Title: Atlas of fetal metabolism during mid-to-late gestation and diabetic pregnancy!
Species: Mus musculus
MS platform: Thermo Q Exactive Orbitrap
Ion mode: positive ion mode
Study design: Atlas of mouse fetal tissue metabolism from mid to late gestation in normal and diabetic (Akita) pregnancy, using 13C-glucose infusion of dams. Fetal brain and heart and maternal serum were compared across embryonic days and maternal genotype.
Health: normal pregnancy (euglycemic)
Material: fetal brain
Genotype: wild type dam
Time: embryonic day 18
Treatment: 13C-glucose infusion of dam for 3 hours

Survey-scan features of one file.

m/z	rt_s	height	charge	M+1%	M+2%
87.0786	783	7.4e3	-	-	-
255.0964	786	8.9e4	1	14	-
212.1144	786	2.8e4	-	-	-
175.0988	786	2.5e4	-	-	-
130.0971	786	2.4e4	-	-	-
277.0719	786	1.5e4	-	-	-
284.1954	786	1.1e4	-	-	-
241.0846	786	8.9e3	-	-	-
73.0632	786	8.7e3	-	-	-
342.1682	786	8.2e3	-	-	-
284.2935	786	7.3e3	-	-	-
300.2003	786	6.4e3	-	-	-
213.1226	786	5.8e3	-	-	-
175.1273	790	1.3e5	-	-	-
175.0549	790	6.2e4	-	-	-
175.1781	790	3.3e4	-	-	-
275.0897	790	2.7e4	-	-	-
218.9833	790	1.8e4	-	-	-
239.9313	790	1.2e4	-	-	-
313.0737	790	8.1e3	-	-	-
332.0523	790	8.1e3	-	-	-
415.2092	790	7.9e3	-	-	-
176.9609	790	7.4e3	-	-	-
153.0501	790	6.2e3	-	-	-
186.1847	790	6.0e3	-	-	-
175.1298	793	4.4e4	-	-	-
160.1074	793	7.9e3	-	-	-
331.0006	793	7.2e3	-	-	-
91.0540	793	6.1e3	-	-	-
354.0218	793	5.6e3	-	-	-
198.0066	796	7.2e3	-	-	-
217.0811	796	6.5e3	-	-	-
216.1223	796	6.1e3	-	-	-
201.9720	800	2.1e4	-	-	-
621.5667	800	9.3e3	-	-	-
180.9034	800	8.9e3	-	-	-
206.1017	800	8.4e3	-	-	-
181.1214	800	7.4e3	-	-	-
260.0094	800	7.2e3	-	-	-
274.2725	800	7.1e3	-	-	-
129.1270	800	6.8e3	-	-	-
234.9170	800	6.0e3	-	-	-
215.0153	800	5.9e3	-	-	-
154.9897	800	5.8e3	-	-	-
190.9567	800	5.7e3	-	-	-
198.9425	800	5.5e3	-	-	-
203.0058	803	3.8e4	-	-	-
223.9534	803	2.4e4	-	-	-
222.9199	803	1.6e4	-	-	-
124.0035	803	8.5e3	-	-	-
287.2203	803	6.3e3	-	-	-
204.1587	803	5.9e3	-	-	-
252.1620	807	2.1e4	2	24	-
354.0340	807	1.3e4	-	-	-
185.9897	807	5.7e3	-	-	-
451.1172	810	4.8e4	1	26	-
473.0996	810	2.0e4	-	-	-
220.9243	810	1.9e4	-	-	-
189.1408	810	1.2e4	-	-	-
189.1465	810	9.2e3	-	-	-
244.9321	810	6.4e3	-	-	-
232.1168	810	6.2e3	-	-	-
240.9240	810	6.1e3	-	-	-
142.9475	814	7.6e4	-	-	-
211.1159	814	2.9e4	-	-	-
189.1049	814	2.4e4	-	-	-
400.2215	814	1.8e4	-	-	-
217.9491	814	1.7e4	-	-	-
244.0323	814	7.7e3	-	-	-
252.1291	814	6.8e3	-	-	-
149.0592	814	6.4e3	-	-	-
193.1427	814	6.2e3	-	-	-
152.0700	814	5.6e3	-	-	-
221.0732	814	5.3e3	-	-	-
118.0503	814	5.1e3	-	-	-
190.1310	817	4.5e4	-	-	-
144.1126	817	2.5e4	-	-	-
242.9983	817	1.4e4	-	-	-
139.0497	817	9.7e3	-	-	-
158.9213	817	8.8e3	-	-	-
233.0978	817	8.1e3	-	-	-
218.1855	817	7.8e3	-	-	-
384.2190	817	6.4e3	-	-	-
151.0860	817	6.2e3	-	-	-
189.1629	820	2.3e4	-	-	-
89.0711	820	8.3e3	-	-	-
225.1219	820	7.3e3	-	-	-
354.2830	820	5.5e3	-	-	-
156.9899	824	7.4e3	-	-	-
134.0443	824	5.2e3	-	-	-
193.0009	828	1.0e4	-	-	-
262.8869	835	8.8e4	-	-	-
274.9579	835	8.1e4	-	-	-
279.9134	835	4.7e4	-	-	-
284.8687	835	4.4e4	-	-	-
306.8505	835	1.5e4	-	-	-
325.8947	835	1.3e4	-	-	-
366.9089	835	9.6e3	-	-	-
469.0186	835	9.2e3	-	-	-
320.9266	835	8.5e3	-	-	-
360.9042	835	8.4e3	-	-	-
344.9271	835	7.7e3	-	-	-
278.8606	835	6.7e3	-	-	-
325.8827	835	6.3e3	-	-	-
473.9741	835	5.7e3	-	-	-
236.1115	835	5.6e3	-	-	-
110.0712	835	5.6e3	-	-	-
303.9009	835	4.9e3	-	-	-
138.0657	835	4.7e3	-	-	-
300.8425	838	7.1e3	-	-	-
81.0450	838	4.8e3	-	-	-
190.9566	838	4.7e3	-	-	-
186.1845	842	6.1e3	-	-	-
112.0756	842	5.6e3	-	-	-
394.1871	842	5.2e3	-	-	-
212.1768	845	2.7e4	-	-	-
270.1798	848	8.6e3	-	-	-
104.0821	848	6.8e3	-	-	-
179.0098	848	5.1e3	-	-	-
122.0961	848	4.4e3	-	-	-
342.2003	852	6.6e3	-	-	-
172.1093	852	4.6e3	-	-	-
253.1462	852	4.6e3	-	-	-
468.8565	856	6.2e3	-	-	-
113.0708	856	5.4e3	-	-	-
272.2571	856	5.1e3	-	-	-
155.0697	856	4.4e3	-	-	-
232.1898	856	4.1e3	-	-	-
337.8974	859	1.6e5	-	-	-
354.9239	859	1.1e5	-	-	-
212.0582	859	5.3e4	-	-	-
342.8528	859	4.7e4	-	-	-
359.8793	859	4.2e4	-	-	-
364.8346	859	3.6e4	-	-	-
400.8938	859	2.0e4	-	-	-
212.0774	859	1.6e4	-	-	-
405.8484	859	1.2e4	-	-	-
386.8163	859	1.1e4	-	-	-
416.8709	859	5.8e3	-	-	-
124.0434	859	5.2e3	-	-	-
274.1750	859	4.9e3	-	-	-
548.9841	859	4.5e3	-	-	-
377.9243	859	4.0e3	-	-	-
104.0591	863	7.0e3	-	-	-
171.0879	863	6.5e3	-	-	-
222.1115	863	4.4e3	-	-	-
118.0904	866	5.6e3	-	-	-
218.1097	870	5.0e3	-	-	-
171.9922	873	7.3e3	-	-	-
132.0763	877	1.1e5	-	-	-
162.1119	877	9.4e3	-	-	-
143.0479	877	8.9e3	-	-	-
118.0817	877	5.6e3	-	-	-
106.9715	877	4.4e3	-	-	-
137.9798	881	6.1e3	-	-	-
190.1432	881	5.8e3	-	-	-
204.1589	881	5.0e3	-	-	-
203.0519	888	8.9e3	-	-	-
284.2934	888	5.9e3	-	-	-
103.0866	888	5.2e3	-	-	-
253.1463	888	4.3e3	-	-	-
434.8900	891	2.3e4	-	-	-
212.1749	891	1.9e4	-	-	-
497.8855	891	1.1e4	-	-	-
417.8635	891	9.2e3	-	-	-
195.9733	891	7.2e3	-	-	-
122.0962	891	5.1e3	-	-	-
141.0503	895	5.5e4	-	-	-
219.9882	895	6.5e3	-	-	-
267.9753	895	6.0e3	-	-	-
140.0207	895	5.7e3	-	-	-
314.0478	895	5.5e3	-	-	-
212.1779	898	2.2e4	-	-	-
212.0498	898	1.3e4	-	-	-
280.2620	902	1.0e4	-	-	-
299.3041	902	8.9e3	-	-	-
377.9238	902	6.3e3	-	-	-
239.1479	902	5.6e3	-	-	-
193.1427	902	5.1e3	-	-	-
304.9354	902	4.6e3	-	-	-
216.0471	902	4.5e3	-	-	-
292.9066	905	5.5e3	-	-	-
276.0528	905	4.3e3	-	-	-
206.1384	905	4.2e3	-	-	-
251.0533	909	6.3e3	-	-	-
136.9457	909	6.2e3	-	-	-
211.8480	909	6.0e3	-	-	-
353.2050	909	4.5e3	-	-	-
172.1093	909	4.3e3	-	-	-
255.2307	909	4.2e3	-	-	-
122.0060	912	5.0e4	-	-	-
185.1530	912	7.1e3	-	-	-
138.0657	912	5.0e3	-	-	-
194.0974	912	4.6e3	-	-	-
84.0446	912	4.1e3	-	-	-
212.3411	916	5.8e3	-	-	-
536.1623	916	4.4e3	-	-	-
230.1739	919	4.3e3	-	-	-
198.0066	923	5.1e3	-	-	-
193.0940	926	5.8e4	-	-	-
277.0936	926	8.0e3	-	-	-
152.0700	926	5.3e3	-	-	-
221.0731	930	5.3e3	-	-	-
130.0647	930	5.2e3	-	-	-
354.2831	930	4.9e3	-	-	-
406.2207	930	4.7e3	-	-	-
110.0712	933	4.2e3	-	-	-
227.1993	937	5.9e3	-	-	-
243.0733	937	4.8e3	-	-	-
207.0585	937	4.4e3	-	-	-
78.9560	937	4.2e3	-	-	-
209.0681	940	3.3e4	-	-	-
225.0192	940	6.2e3	-	-	-
621.4414	940	5.9e3	-	-	-
253.9656	940	5.4e3	-	-	-
112.0504	940	4.8e3	-	-	-
163.0322	944	2.4e4	-	-	-
291.0672	944	1.6e4	-	-	-
280.9825	944	1.1e4	-	-	-
373.9432	944	9.7e3	-	-	-
437.9228	944	8.0e3	-	-	-
275.9768	944	7.1e3	-	-	-
454.8673	944	6.8e3	-	-	-
287.2203	944	5.4e3	-	-	-
432.8848	947	8.2e3	-	-	-
312.9988	947	7.7e3	-	-	-
221.0161	951	1.3e4	-	-	-
142.0513	951	7.3e3	-	-	-
331.9427	951	5.9e3	-	-	-
299.2566	951	5.5e3	-	-	-
91.0542	951	5.2e3	-	-	-
129.0906	951	4.7e3	-	-	-
199.0137	951	4.6e3	-	-	-
536.1627	951	4.5e3	-	-	-
166.0491	951	4.3e3	-	-	-
375.9354	955	1.8e4	-	-	-
197.0080	955	1.4e4	-	-	-
202.0677	955	1.3e4	-	-	-
157.0279	955	1.0e4	-	-	-
179.0097	955	5.7e3	-	-	-
250.1789	955	5.6e3	-	-	-
340.0392	955	5.1e3	-	-	-
198.1483	955	4.7e3	-	-	-
225.1949	955	4.6e3	-	-	-
183.1373	958	5.4e3	-	-	-
100.0243	958	5.3e3	-	-	-
123.0068	961	6.8e3	-	-	-
299.3041	961	6.5e3	-	-	-
187.1321	961	5.4e3	-	-	-
272.2571	961	5.0e3	-	-	-
290.0332	965	1.3e4	-	-	-
370.9801	965	1.0e4	-	-	-
277.9562	965	9.4e3	-	-	-
221.0224	965	6.2e3	-	-	-
78.9560	965	4.9e3	-	-	-
161.0915	968	5.0e3	-	-	-
354.2832	968	4.7e3	-	-	-
252.0478	972	6.2e3	-	-	-
311.9433	975	7.4e3	-	-	-
189.1222	975	5.8e3	-	-	-
352.9698	975	5.3e3	-	-	-
400.8813	975	4.8e3	-	-	-
218.1096	975	4.6e3	-	-	-
299.9549	975	4.0e3	-	-	-
274.0556	979	2.6e4	-	-	-
621.4416	979	5.0e3	-	-	-
81.0173	979	4.6e3	-	-	-
84.0446	979	4.6e3	-	-	-
274.9926	982	2.8e4	-	-	-
545.9963	982	7.0e3	-	-	-
279.0919	982	5.7e3	-	-	-
321.9113	982	4.8e3	-	-	-
212.0496	986	1.2e4	-	-	-
710.0745	986	6.5e3	-	-	-
419.9129	986	6.1e3	-	-	-
240.9969	986	5.9e3	-	-	-
536.1625	986	5.4e3	-	-	-
286.1998	986	5.1e3	-	-	-
221.0732	986	4.4e3	-	-	-
212.0733	989	1.6e4	-	-	-
212.1139	989	1.5e4	-	-	-
260.9964	989	7.0e3	-	-	-
204.1589	989	5.6e3	-	-	-
137.9833	992	3.6e4	-	-	-
251.9769	992	2.2e4	-	-	-
269.0031	992	1.1e4	-	-	-
257.9662	992	7.8e3	-	-	-
261.9446	992	7.0e3	-	-	-
239.1478	992	6.2e3	-	-	-
281.9692	992	5.8e3	-	-	-
282.9716	992	5.6e3	-	-	-
140.0206	992	5.2e3	-	-	-
445.1627	992	4.8e3	-	-	-
396.9097	992	4.5e3	-	-	-
205.1175	992	4.5e3	-	-	-
297.9586	996	3.2e4	-	-	-
351.9356	996	2.9e4	-	-	-
274.9426	996	1.8e4	-	-	-
212.1168	996	1.6e4	-	-	-
162.0699	996	8.9e3	-	-	-
325.9590	996	8.5e3	-	-	-
144.0424	996	6.8e3	-	-	-
259.9616	996	6.6e3	-	-	-
216.1587	996	6.0e3	-	-	-
453.9004	996	5.9e3	-	-	-
331.0004	996	5.8e3	-	-	-
84.0810	996	5.4e3	-	-	-
253.9656	996	5.1e3	-	-	-
197.0161	1000	7.0e4	-	-	-
452.8787	1000	8.4e3	-	-	-
223.9852	1000	8.4e3	-	-	-
155.9895	1000	5.4e3	-	-	-
250.9930	1003	2.7e4	-	-	-
153.1267	1003	7.0e3	-	-	-
104.0821	1003	5.1e3	-	-	-
212.1273	1007	6.1e4	1	8	-
198.0002	1007	3.6e4	-	-	-
346.9801	1007	2.4e4	-	-	-
245.0188	1007	9.2e3	-	-	-
216.0472	1007	6.8e3	-	-	-
214.1791	1007	5.1e3	-	-	-
118.0903	1007	4.8e3	-	-	-
173.0162	1010	1.5e4	-	-	-
212.1228	1010	1.3e4	-	-	-
256.9820	1010	8.4e3	-	-	-
203.9928	1010	8.2e3	-	-	-
240.0470	1010	5.9e3	-	-	-
233.9666	1013	1.5e4	-	-	-
403.9358	1013	9.4e3	-	-	-
199.9791	1013	7.3e3	-	-	-
355.9435	1013	5.3e3	-	-	-
218.1095	1013	4.7e3	-	-	-
267.9752	1013	4.7e3	-	-	-
230.1739	1013	4.3e3	-	-	-
450.0079	1017	7.1e3	-	-	-
199.0137	1017	4.3e3	-	-	-
273.9587	1020	4.9e4	-	-	-
212.0735	1020	1.7e4	-	-	-
157.0853	1020	7.6e3	-	-	-
143.0697	1020	5.3e3	-	-	-
232.1169	1020	5.2e3	-	-	-
254.0623	1020	4.9e3	-	-	-
112.0756	1020	4.4e3	-	-	-
219.9701	1020	4.3e3	-	-	-
174.0002	1024	1.9e4	-	-	-
378.8987	1024	1.4e4	-	-	-
156.0020	1024	7.8e3	-	-	-
181.1215	1024	6.0e3	-	-	-
294.0545	1024	5.0e3	-	-	-
175.1070	1024	4.9e3	-	-	-
112.0504	1024	4.4e3	-	-	-
143.0390	1027	1.4e5	-	-	-
247.9817	1027	1.2e4	-	-	-
239.9630	1027	1.0e4	-	-	-
102.0129	1027	7.9e3	-	-	-
180.0021	1027	7.5e3	-	-	-
437.8967	1027	7.0e3	-	-	-
130.0647	1027	4.3e3	-	-	-
337.9392	1030	7.7e3	-	-	-
212.0589	1034	5.8e4	-	-	-
314.0477	1034	5.1e3	-	-	-
95.0397	1034	4.9e3	-	-	-
161.0494	1034	4.9e3	-	-	-
143.0296	1034	4.8e3	-	-	-
139.0748	1034	3.9e3	-	-	-
374.9015	1037	2.2e4	-	-	-
359.9204	1037	1.0e4	-	-	-
232.1897	1037	4.7e3	-	-	-
219.9819	1041	3.9e4	-	-	-
195.9820	1041	2.7e4	-	-	-
418.8910	1041	1.7e4	-	-	-
300.9217	1041	1.2e4	-	-	-
196.9661	1041	1.1e4	-	-	-
222.9454	1041	7.4e3	-	-	-
358.8868	1041	5.0e3	-	-	-
353.2051	1041	4.8e3	-	-	-
360.9006	1041	4.8e3	-	-	-
340.0272	1044	8.3e3	-	-	-
356.0041	1044	7.4e3	-	-	-
122.9695	1044	7.2e3	-	-	-
91.0539	1044	4.9e3	-	-	-
400.8801	1044	4.8e3	-	-	-
445.1624	1044	4.4e3	-	-	-
92.0707	1044	4.1e3	-	-	-
212.0625	1048	5.1e4	-	-	-
212.1303	1048	4.1e4	-	-	-
199.9952	1048	2.0e4	-	-	-
422.8626	1048	1.1e4	-	-	-
299.9547	1048	5.0e3	-	-	-
162.9284	1051	3.3e4	-	-	-
212.0765	1051	1.4e4	-	-	-
260.9108	1051	8.8e3	-	-	-
384.9034	1051	8.0e3	-	-	-
278.9266	1051	6.4e3	-	-	-
153.0500	1051	4.8e3	-	-	-
140.9585	1051	4.1e3	-	-	-
296.9246	1054	3.5e4	-	-	-
340.9140	1054	2.1e4	-	-	-
126.0522	1054	1.4e4	-	-	-
212.0682	1054	1.2e4	-	-	-
